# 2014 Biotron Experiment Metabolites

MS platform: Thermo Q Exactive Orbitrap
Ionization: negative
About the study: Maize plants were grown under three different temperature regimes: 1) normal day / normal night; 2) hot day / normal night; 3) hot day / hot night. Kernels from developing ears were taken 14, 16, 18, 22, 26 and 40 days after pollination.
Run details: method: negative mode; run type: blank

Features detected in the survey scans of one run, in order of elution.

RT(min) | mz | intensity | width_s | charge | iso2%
4.63 | 112.9723 | 2.8e4 | 12 | - | -
4.63 | 436.8772 | 1.8e4 | 2 | - | -
4.63 | 162.9081 | 3.1e4 | 54 | - | -
4.64 | 202.9286 | 2.5e4 | 8 | - | -
4.64 | 134.9933 | 2.4e4 | 2 | - | -
4.65 | 80.9742 | 7.6e4 | 259 | - | -
4.65 | 90.9800 | 2.2e4 | 7 | - | -
4.66 | 472.8326 | 1.8e4 | 2 | - | -
4.66 | 164.8953 | 1.5e4 | 8 | - | -
4.67 | 75.0080 | 7.5e4 | 5 | - | -
4.67 | 134.9933 | 2.2e4 | 2 | - | -
4.67 | 236.9156 | 1.9e4 | 7 | - | -
4.67 | 313.9458 | 1.8e4 | 4 | - | -
4.68 | 89.0098 | 2.4e4 | 5 | - | -
4.68 | 90.9808 | 1.8e4 | 1 | - | -
4.68 | 88.9660 | 1.8e4 | 1 | - | -
4.69 | 220.9234 | 3.2e4 | 117 | - | -
4.71 | 92.0065 | 1.5e5 | 4 | - | -
4.71 | 379.9215 | 1.6e4 | 2 | - | -
4.72 | 292.9502 | 1.6e4 | 6 | - | -
4.73 | 75.0080 | 7.3e4 | 9 | - | -
4.73 | 134.9934 | 2.7e4 | 3 | - | -
4.74 | 367.9061 | 1.6e4 | 4 | - | -
4.74 | 189.8888 | 1.9e4 | 4 | - | -
4.74 | 284.8680 | 1.7e4 | 9 | - | -
4.74 | 382.9189 | 1.7e4 | 6 | - | -
4.75 | 246.9703 | 1.6e4 | 2 | - | -
4.75 | 530.8806 | 1.5e4 | 6 | - | -
4.76 | 92.0249 | 1.7e4 | 4 | - | -
4.77 | 524.8472 | 1.5e4 | 13 | - | -
4.78 | 334.8772 | 2.0e4 | 8 | - | -
4.79 | 134.9933 | 2.0e4 | 3 | - | -
4.79 | 464.8685 | 1.6e4 | 10 | - | -
4.79 | 89.0098 | 2.4e4 | 8 | - | -
4.79 | 184.9701 | 1.7e4 | 11 | - | -
4.79 | 114.9514 | 1.7e4 | 2 | - | -
4.80 | 374.9053 | 2.1e4 | 8 | - | -
4.80 | 303.9131 | 1.9e4 | 5 | - | -
4.81 | 332.9153 | 1.7e4 | 5 | - | -
4.81 | 208.9374 | 1.7e4 | 6 | - | -
4.81 | 320.9239 | 2.9e4 | 8 | - | -
4.81 | 125.0242 | 1.7e4 | 20 | - | -
4.82 | 130.9656 | 1.9e4 | 5 | - | -
4.82 | 234.3691 | 1.9e4 | 2 | - | -
4.83 | 146.9610 | 1.5e5 | 40 | - | -
4.83 | 134.9933 | 2.3e4 | 2 | - | -
4.83 | 202.9128 | 1.6e4 | 3 | - | -
4.85 | 90.9801 | 2.6e4 | 7 | - | -
4.85 | 92.9744 | 2.2e4 | 6 | - | -
4.85 | 126.0196 | 1.6e4 | 8 | - | -
4.86 | 89.0099 | 2.0e4 | 3 | - | -
4.87 | 89.0238 | 7.9e4 | 60 | - | -
4.88 | 134.9933 | 2.0e4 | 2 | - | -
4.88 | 160.8926 | 2.5e4 | 31 | - | -
4.90 | 182.9772 | 1.7e4 | 11 | - | -
4.91 | 75.0080 | 8.0e4 | 19 | - | -
4.91 | 118.9925 | 3.5e4 | 56 | - | -
4.92 | 118.9514 | 1.8e4 | 7 | - | -
4.92 | 302.8961 | 2.3e4 | 18 | - | -
4.93 | 112.9724 | 2.9e4 | 17 | - | -
4.93 | 244.8972 | 1.5e4 | 3 | - | -
4.93 | 113.0170 | 1.7e4 | 8 | - | -
4.95 | 418.9022 | 4.9e4 | 52 | - | -
4.95 | 386.8570 | 2.1e4 | 6 | - | -
4.95 | 129.0557 | 1.6e4 | 4 | - | -
4.96 | 91.0260 | 2.3e4 | 9 | - | -
4.96 | 195.9241 | 2.0e4 | 7 | - | -
4.96 | 400.8561 | 1.7e4 | 9 | - | -
4.97 | 134.9934 | 2.3e4 | 6 | - | -
4.97 | 222.9152 | 1.6e4 | 3 | - | -
4.97 | 268.8684 | 1.5e4 | 4 | - | -
4.97 | 146.9610 | 1.4e5 | 5 | - | -
4.97 | 236.9156 | 1.9e4 | 22 | - | -
4.97 | 160.9125 | 1.8e4 | 12 | - | -
4.97 | 168.9258 | 1.6e4 | 9 | - | -
4.99 | 141.0192 | 1.8e4 | 7 | - | -
5.00 | 285.9083 | 2.0e4 | 7 | - | -
5.00 | 172.9701 | 1.6e4 | 7 | - | -
5.00 | 88.9651 | 2.4e4 | 6 | - | -
5.00 | 128.0353 | 2.1e4 | 5 | - | -
5.00 | 340.8764 | 1.8e4 | 8 | - | -
5.01 | 246.9363 | 2.2e4 | 5 | - | -
5.02 | 112.9534 | 1.9e4 | 6 | - | -
5.02 | 202.9128 | 1.5e4 | 2 | - | -
5.02 | 111.0085 | 2.8e4 | 43 | - | -
5.03 | 98.9554 | 1.6e4 | 6 | - | -
5.03 | 126.0196 | 1.5e4 | 3 | - | -
5.04 | 113.0176 | 1.6e4 | 2 | - | -
5.04 | 146.9610 | 1.5e5 | 6 | - | -
5.05 | 194.9884 | 1.9e4 | 16 | - | -
5.05 | 174.8869 | 1.5e4 | 3 | - | -
5.06 | 134.9934 | 2.2e4 | 3 | - | -
5.06 | 472.8328 | 1.5e4 | 2 | - | -
5.07 | 396.8928 | 1.6e4 | 7 | - | -
5.07 | 169.9451 | 2.0e4 | 5 | - | -
5.08 | 436.8770 | 2.0e4 | 3 | - | -
5.08 | 374.9049 | 2.0e4 | 4 | - | -
5.08 | 140.9804 | 1.6e4 | 3 | - | -
5.09 | 160.8418 | 2.2e4 | 10 | - | -
5.09 | 91.0259 | 2.5e4 | 5 | - | -
5.09 | 390.9005 | 1.6e4 | 10 | - | -
5.11 | 322.8716 | 2.1e4 | 22 | - | -
5.11 | 311.9337 | 2.2e4 | 9 | - | -
5.11 | 227.9000 | 1.6e4 | 3 | - | -
5.12 | 317.9509 | 1.9e4 | 4 | - | -
5.13 | 113.0173 | 1.9e4 | 7 | - | -
5.13 | 162.8390 | 1.7e4 | 21 | - | -
5.14 | 146.9610 | 1.4e5 | 3 | - | -
5.14 | 376.9013 | 4.4e4 | 324 | - | -
5.15 | 222.9472 | 2.6e4 | 51 | - | -
5.15 | 134.9934 | 2.4e4 | 5 | - | -
5.16 | 298.9158 | 1.6e4 | 6 | - | -
5.17 | 228.9400 | 1.6e4 | 3 | - | -
5.17 | 320.9240 | 2.0e4 | 27 | - | -
5.17 | 239.9026 | 1.9e4 | 9 | - | -
5.20 | 75.0081 | 8.1e4 | 3 | - | -
5.20 | 78.9584 | 3.6e4 | 45 | - | -
5.20 | 134.9933 | 2.4e4 | 2 | - | -
5.20 | 126.8810 | 1.9e4 | 18 | - | -
5.20 | 90.9801 | 2.5e4 | 6 | - | -
5.20 | 112.9536 | 1.9e4 | 7 | - | -
5.20 | 190.8881 | 1.9e4 | 5 | - | -
5.20 | 143.0348 | 1.7e4 | 6 | - | -
5.21 | 242.8995 | 2.2e4 | 21 | - | -
5.22 | 127.0148 | 8.3e4 | 10 | - | -
5.22 | 328.9048 | 2.2e4 | 7 | - | -
5.22 | 464.8691 | 1.5e4 | 3 | - | -
5.24 | 247.9225 | 1.7e4 | 10 | - | -
5.24 | 248.9183 | 1.1e5 | 391 | - | -
5.24 | 244.9291 | 2.2e4 | 15 | - | -
5.24 | 202.9286 | 2.2e4 | 30 | - | -
5.24 | 145.9418 | 1.7e4 | 16 | - | -
5.27 | 392.8743 | 2.3e4 | 14 | - | -
5.27 | 352.9044 | 2.2e4 | 30 | - | -
5.27 | 302.8948 | 2.4e4 | 24 | - | -
5.27 | 196.8848 | 1.9e4 | 5 | - | -
5.27 | 292.9500 | 1.5e4 | 3 | - | -
5.28 | 306.8976 | 1.7e4 | 4 | - | -
5.28 | 172.9403 | 6.5e4 | 311 | - | -
5.28 | 358.9217 | 2.1e4 | 5 | - | -
5.29 | 116.9472 | 2.1e4 | 15 | - | -
5.29 | 186.9174 | 1.8e4 | 7 | - | -
5.31 | 318.8700 | 2.7e4 | 32 | - | -
5.31 | 113.0172 | 1.9e4 | 16 | - | -
5.32 | 396.8928 | 1.5e4 | 10 | - | -
5.32 | 244.9229 | 1.7e4 | 7 | - | -
5.33 | 316.9054 | 3.2e4 | 195 | - | -
5.34 | 75.0080 | 8.2e4 | 17 | - | -
5.34 | 172.9700 | 1.9e4 | 8 | - | -
5.35 | 140.9805 | 2.0e4 | 2 | - | -
5.35 | 123.0087 | 2.4e4 | 5 | - | -
5.35 | 134.9933 | 2.1e4 | 3 | - | -
5.35 | 118.9514 | 1.8e4 | 6 | - | -
5.36 | 306.8979 | 1.6e4 | 3 | - | -
5.36 | 227.8999 | 1.6e4 | 6 | - | -
5.36 | 310.8573 | 1.6e4 | 5 | - | -
5.36 | 259.9185 | 1.5e4 | 4 | - | -
5.37 | 146.9610 | 1.4e5 | 6 | - | -
5.37 | 189.9315 | 1.8e4 | 2 | - | -
5.38 | 444.8884 | 2.4e4 | 10 | - | -
5.38 | 275.9182 | 1.9e4 | 6 | - | -
5.38 | 470.8856 | 1.6e4 | 12 | - | -
5.39 | 266.8476 | 1.7e4 | 4 | - | -
5.39 | 160.9401 | 1.6e4 | 5 | - | -
5.40 | 90.9809 | 1.8e4 | 3 | - | -
5.40 | 88.9660 | 1.7e4 | 3 | - | -
5.40 | 116.0253 | 1.7e4 | 5 | - | -
5.41 | 189.8889 | 1.8e4 | 9 | - | -
5.41 | 232.9314 | 1.6e4 | 9 | - | -
5.42 | 118.0297 | 2.1e4 | 6 | - | -
5.42 | 217.0349 | 1.6e4 | 16 | - | -
5.42 | 536.8969 | 1.5e4 | 5 | - | -
5.42 | 136.0152 | 1.9e4 | 3 | - | -
5.42 | 333.9144 | 1.6e4 | 5 | - | -
5.43 | 294.9532 | 1.7e4 | 3 | - | -
5.43 | 187.8884 | 1.6e4 | 7 | - | -
5.45 | 157.9785 | 3.2e4 | 236 | - | -
5.46 | 88.9649 | 2.3e4 | 5 | - | -
5.46 | 112.9532 | 1.8e4 | 4 | - | -
5.47 | 134.9933 | 1.7e4 | 2 | - | -
5.47 | 464.8689 | 1.5e4 | 2 | - | -
5.50 | 146.9610 | 1.4e5 | 18 | - | -
5.50 | 198.9177 | 4.7e4 | 312 | - | -
5.51 | 190.8881 | 2.0e4 | 5 | - | -
5.52 | 75.0080 | 7.6e4 | 6 | - | -
5.52 | 262.8920 | 2.4e4 | 12 | - | -
5.52 | 111.0085 | 2.5e4 | 15 | - | -
5.53 | 302.8984 | 1.9e4 | 6 | - | -
5.53 | 136.0152 | 1.7e4 | 3 | - | -
5.53 | 92.9275 | 1.6e4 | 3 | - | -
5.54 | 78.9584 | 3.7e4 | 10 | - | -
5.54 | 318.8698 | 2.3e4 | 12 | - | -
5.54 | 172.9700 | 1.9e4 | 10 | - | -
5.54 | 355.8187 | 1.6e4 | 4 | - | -
5.56 | 250.9150 | 1.5e4 | 4 | - | -
5.57 | 184.9701 | 1.9e4 | 3 | - | -
5.59 | 247.9224 | 1.7e4 | 8 | - | -
5.59 | 134.9934 | 2.1e4 | 6 | - | -
5.60 | 112.9535 | 1.9e4 | 9 | - | -
5.60 | 256.9369 | 1.7e4 | 13 | - | -
5.60 | 244.9228 | 1.5e4 | 3 | - | -
5.60 | 264.9281 | 1.6e4 | 3 | - | -
5.62 | 259.9186 | 1.7e4 | 4 | - | -
5.63 | 332.9154 | 1.6e4 | 3 | - | -
5.65 | 314.9322 | 6.6e4 | 290 | - | -
5.65 | 189.9312 | 1.7e4 | 12 | - | -
5.65 | 232.9312 | 1.6e4 | 3 | - | -
5.66 | 75.0080 | 7.9e4 | 4 | - | -
5.66 | 131.0348 | 2.0e4 | 4 | - | -
5.66 | 112.9546 | 1.5e4 | 3 | - | -
5.67 | 78.9585 | 3.1e4 | 11 | - | -
5.68 | 117.9861 | 1.9e4 | 17 | - | -
5.70 | 382.9190 | 1.5e4 | 12 | - | -
5.71 | 98.9555 | 1.6e4 | 2 | - | -
5.73 | 239.9026 | 1.9e4 | 4 | - | -
5.73 | 302.8985 | 1.8e4 | 5 | - | -
5.75 | 89.0097 | 1.7e4 | 19 | - | -
5.76 | 146.9610 | 1.4e5 | 2 | - | -
5.76 | 75.0080 | 8.0e4 | 9 | - | -
5.76 | 134.9933 | 1.7e4 | 2 | - | -
5.77 | 143.0349 | 1.9e4 | 6 | - | -
5.77 | 126.8810 | 1.6e4 | 3 | - | -
5.78 | 194.9463 | 1.5e4 | 13 | - | -
5.78 | 90.9919 | 5.4e4 | 11 | - | -
5.79 | 90.9802 | 2.8e4 | 4 | - | -
5.79 | 138.8600 | 1.8e4 | 2 | - | -
5.80 | 88.9654 | 2.0e4 | 4 | - | -
5.80 | 112.9537 | 1.9e4 | 4 | - | -
5.80 | 126.9516 | 1.5e4 | 3 | - | -
5.81 | 125.0242 | 1.9e4 | 7 | - | -
5.81 | 302.8953 | 2.2e4 | 17 | - | -
5.82 | 160.8926 | 2.1e4 | 28 | - | -
5.82 | 374.9049 | 2.0e4 | 6 | - | -
5.84 | 146.9610 | 1.4e5 | 8 | - | -
5.84 | 162.8390 | 2.0e4 | 12 | - | -
5.85 | 197.9021 | 1.8e4 | 2 | - | -
5.85 | 145.9418 | 1.6e4 | 11 | - | -
5.85 | 116.9472 | 1.5e4 | 7 | - | -
5.86 | 78.9584 | 3.6e4 | 17 | - | -
5.87 | 90.9800 | 2.6e4 | 9 | - | -
5.87 | 112.9534 | 1.9e4 | 14 | - | -
5.87 | 134.9935 | 1.7e4 | 3 | - | -
5.87 | 88.9652 | 1.7e4 | 10 | - | -
5.88 | 91.0258 | 2.6e4 | 10 | - | -
5.88 | 332.8953 | 1.8e4 | 3 | - | -
5.88 | 302.8985 | 2.0e4 | 21 | - | -
5.93 | 256.9546 | 1.9e4 | 15 | - | -
5.93 | 147.9419 | 1.8e4 | 26 | - | -
5.93 | 259.9184 | 1.7e4 | 6 | - | -
5.94 | 146.9610 | 1.4e5 | 16 | - | -
5.94 | 136.0152 | 2.0e4 | 4 | - | -
5.94 | 116.9471 | 1.7e4 | 3 | - | -
5.96 | 123.0200 | 2.3e4 | 18 | - | -
5.96 | 197.9629 | 1.8e4 | 3 | - | -
5.97 | 75.0080 | 9.1e4 | 13 | - | -
5.99 | 92.9275 | 1.7e4 | 13 | - | -
6.00 | 89.0239 | 9.2e4 | 50 | - | -
6.00 | 222.9612 | 1.5e4 | 2 | - | -
6.01 | 191.9285 | 3.0e4 | 17 | - | -
6.01 | 276.9339 | 1.8e4 | 9 | - | -
6.01 | 284.8683 | 1.6e4 | 2 | - | -
6.02 | 91.0267 | 2.0e4 | 8 | - | -
6.03 | 386.8572 | 1.7e4 | 4 | - | -
6.04 | 266.8473 | 1.6e4 | 4 | - | -
6.06 | 266.9231 | 1.1e5 | 391 | - | -
6.06 | 75.0080 | 8.3e4 | 5 | - | -
6.06 | 138.8599 | 1.8e4 | 5 | - | -
6.07 | 100.0036 | 1.4e5 | 34 | - | -
6.07 | 111.0085 | 2.4e4 | 27 | - | -
6.07 | 470.8854 | 1.5e4 | 2 | - | -
6.10 | 282.9361 | 1.7e4 | 7 | - | -
6.11 | 130.0144 | 5.2e4 | 47 | - | -
6.11 | 85.0037 | 2.8e4 | 42 | - | -
6.12 | 524.8472 | 1.9e4 | 20 | - | -
6.14 | 132.0302 | 1.9e4 | 20 | - | -
6.15 | 120.0202 | 1.7e4 | 5 | - | -
6.15 | 75.0080 | 8.8e4 | 3 | - | -
6.15 | 112.9724 | 3.3e4 | 69 | - | -
6.17 | 78.9584 | 3.7e4 | 12 | - | -
6.18 | 118.0144 | 2.6e4 | 30 | - | -
6.18 | 103.0033 | 2.9e4 | 39 | - | -
6.19 | 91.0126 | 4.4e4 | 47 | - | -
6.19 | 113.0177 | 2.1e4 | 22 | - | -
6.19 | 92.0248 | 2.0e4 | 19 | - | -
6.19 | 400.8560 | 1.6e4 | 4 | - | -
6.20 | 112.9545 | 1.9e4 | 11 | - | -
6.21 | 530.8640 | 1.5e4 | 10 | - | -
6.21 | 100.0036 | 1.2e5 | 44 | - | -
6.22 | 126.0309 | 1.6e4 | 11 | - | -
6.22 | 188.9074 | 6.0e4 | 379 | - | -
6.22 | 318.8699 | 1.8e4 | 2 | - | -
6.24 | 249.9183 | 1.9e4 | 10 | - | -
6.25 | 196.8847 | 1.8e4 | 5 | - | -
6.25 | 114.0194 | 3.2e4 | 71 | - | -
6.25 | 160.8418 | 1.6e4 | 3 | - | -
6.27 | 90.9938 | 3.5e4 | 8 | - | -
6.28 | 75.0080 | 9.0e4 | 20 | - | -
6.28 | 221.9234 | 1.5e4 | 4 | - | -
6.29 | 146.9610 | 1.3e5 | 8 | - | -
6.29 | 199.9810 | 1.9e4 | 19 | - | -
6.30 | 302.8947 | 2.1e4 | 32 | - | -
6.30 | 123.9019 | 1.8e4 | 6 | - | -
6.31 | 246.9232 | 1.5e4 | 4 | - | -
6.32 | 302.8984 | 1.9e4 | 14 | - | -
6.33 | 254.9407 | 1.5e4 | 2 | - | -
6.34 | 110.0357 | 2.4e4 | 5 | - | -
6.34 | 464.8688 | 1.6e4 | 2 | - | -
6.35 | 90.9935 | 3.9e4 | 4 | - | -
6.36 | 146.9610 | 1.2e5 | 6 | - | -
6.36 | 91.0265 | 2.7e4 | 15 | - | -
6.36 | 132.9462 | 1.7e4 | 3 | - | -
6.36 | 355.8187 | 1.6e4 | 11 | - | -
6.36 | 262.9114 | 1.6e4 | 9 | - | -
6.36 | 91.0215 | 1.5e4 | 3 | - | -
6.36 | 78.9585 | 3.6e4 | 16 | - | -
6.37 | 157.0251 | 1.6e4 | 14 | - | -
6.38 | 88.0035 | 1.3e5 | 118 | - | -
6.38 | 90.9799 | 2.8e4 | 17 | - | -
6.38 | 112.9534 | 2.3e4 | 16 | - | -
6.39 | 90.9847 | 1.6e4 | 17 | - | -
6.41 | 130.9655 | 1.9e4 | 8 | - | -
6.42 | 116.0253 | 1.6e4 | 5 | - | -
6.45 | 155.9913 | 4.4e4 | 63 | - | -
6.45 | 90.9934 | 3.6e4 | 4 | - | -
6.46 | 194.9464 | 1.9e4 | 2 | - | -
6.48 | 400.8566 | 1.8e4 | 2 | - | -
6.49 | 84.0085 | 6.6e4 | 42 | - | -
6.50 | 322.8435 | 1.5e4 | 3 | - | -
6.51 | 111.0085 | 2.7e4 | 4 | - | -
6.51 | 290.9342 | 2.1e4 | 2 | - | -
6.51 | 298.9426 | 1.9e4 | 5 | - | -
6.51 | 161.8939 | 1.5e4 | 4 | - | -
6.52 | 146.9610 | 1.3e5 | 24 | - | -
6.52 | 244.8973 | 1.9e4 | 9 | - | -
6.53 | 156.9251 | 2.5e4 | 20 | - | -
6.53 | 112.9540 | 2.3e4 | 11 | - | -
6.53 | 197.0290 | 1.6e4 | 7 | - | -
6.54 | 219.0508 | 1.7e4 | 12 | - | -
6.54 | 234.3691 | 1.6e4 | 3 | - | -
6.54 | 246.9228 | 1.6e4 | 4 | - | -
6.55 | 111.0085 | 2.5e4 | 2 | - | -
6.55 | 75.0080 | 9.1e4 | 5 | - | -
6.55 | 78.9585 | 3.4e4 | 15 | - | -
6.55 | 266.8476 | 2.2e4 | 5 | - | -
6.55 | 218.9995 | 2.0e4 | 8 | - | -
6.56 | 160.8926 | 2.0e4 | 11 | - | -
6.56 | 129.0305 | 1.7e4 | 12 | - | -
6.58 | 226.9272 | 1.1e5 | 568 | - | -
6.58 | 113.0168 | 2.5e4 | 22 | - | -
6.58 | 90.9935 | 4.4e4 | 10 | - | -
6.58 | 200.9861 | 2.1e4 | 34 | - | -
6.59 | 90.9802 | 3.0e4 | 13 | - | -
6.59 | 111.0085 | 2.4e4 | 3 | - | -
6.59 | 139.0147 | 2.3e4 | 39 | - | -
6.60 | 282.9361 | 1.6e4 | 3 | - | -
6.60 | 128.0100 | 6.1e4 | 138 | - | -
6.62 | 118.9925 | 4.1e4 | 258 | - | -
6.62 | 91.0266 | 2.7e4 | 5 | - | -
6.62 | 135.0199 | 1.8e4 | 2 | - | -
6.63 | 117.0192 | 4.6e4 | 33 | - | -
6.63 | 230.9556 | 1.1e5 | 492 | - | -
6.63 | 141.0306 | 3.7e4 | 74 | - | -
6.63 | 111.0086 | 2.3e4 | 4 | - | -
6.64 | 128.0354 | 3.8e4 | 26 | - | -
6.64 | 138.9068 | 2.0e4 | 3 | - | -
6.64 | 379.9215 | 1.7e4 | 3 | - | -
6.65 | 141.0192 | 2.7e4 | 15 | - | -
6.65 | 182.0457 | 4.1e4 | 11 | - | -
6.66 | 266.0878 | 1.6e4 | 4 | - | -
6.66 | 200.0564 | 5.4e4 | 10 | - | -
6.66 | 218.0666 | 2.5e4 | 11 | - | -
6.69 | 220.9654 | 3.5e4 | 181 | - | -
6.69 | 140.0351 | 3.2e4 | 18 | - | -
6.69 | 264.0724 | 2.8e4 | 9 | - | -
6.70 | 112.9723 | 3.9e4 | 23 | - | -
6.70 | 100.9333 | 3.9e4 | 11 | - | -
6.70 | 155.9774 | 1.7e4 | 23 | - | -
6.70 | 430.8604 | 1.6e4 | 6 | - | -
6.70 | 111.0085 | 2.0e4 | 4 | - | -
6.70 | 143.0349 | 1.9e4 | 21 | - | -
6.70 | 282.9361 | 1.6e4 | 5 | - | -
6.72 | 91.0214 | 1.5e4 | 12 | - | -
6.72 | 114.0025 | 1.6e4 | 3 | - | -
6.73 | 302.8975 | 2.1e4 | 24 | - | -
6.75 | 125.0242 | 2.0e4 | 56 | - | -
6.75 | 118.0144 | 1.8e4 | 5 | - | -
6.75 | 91.0266 | 2.7e4 | 6 | - | -
6.75 | 115.9205 | 2.1e4 | 10 | - | -
6.76 | 246.0976 | 5.4e4 | 8 | - | -
6.76 | 248.0772 | 2.5e4 | 19 | - | -
6.76 | 248.1138 | 1.9e4 | 7 | - | -
6.76 | 219.8926 | 1.9e4 | 2 | - | -
6.76 | 259.9184 | 1.6e4 | 4 | - | -
6.77 | 90.9935 | 3.4e4 | 4 | - | -
6.77 | 140.9861 | 2.9e4 | 37 | - | -
6.78 | 306.0938 | 3.8e4 | 14 | - | -
6.78 | 202.0718 | 1.7e4 | 3 | - | -
6.79 | 99.0083 | 4.2e4 | 220 | - | -
6.79 | 90.9801 | 2.9e4 | 5 | - | -
6.79 | 112.9537 | 2.8e4 | 6 | - | -
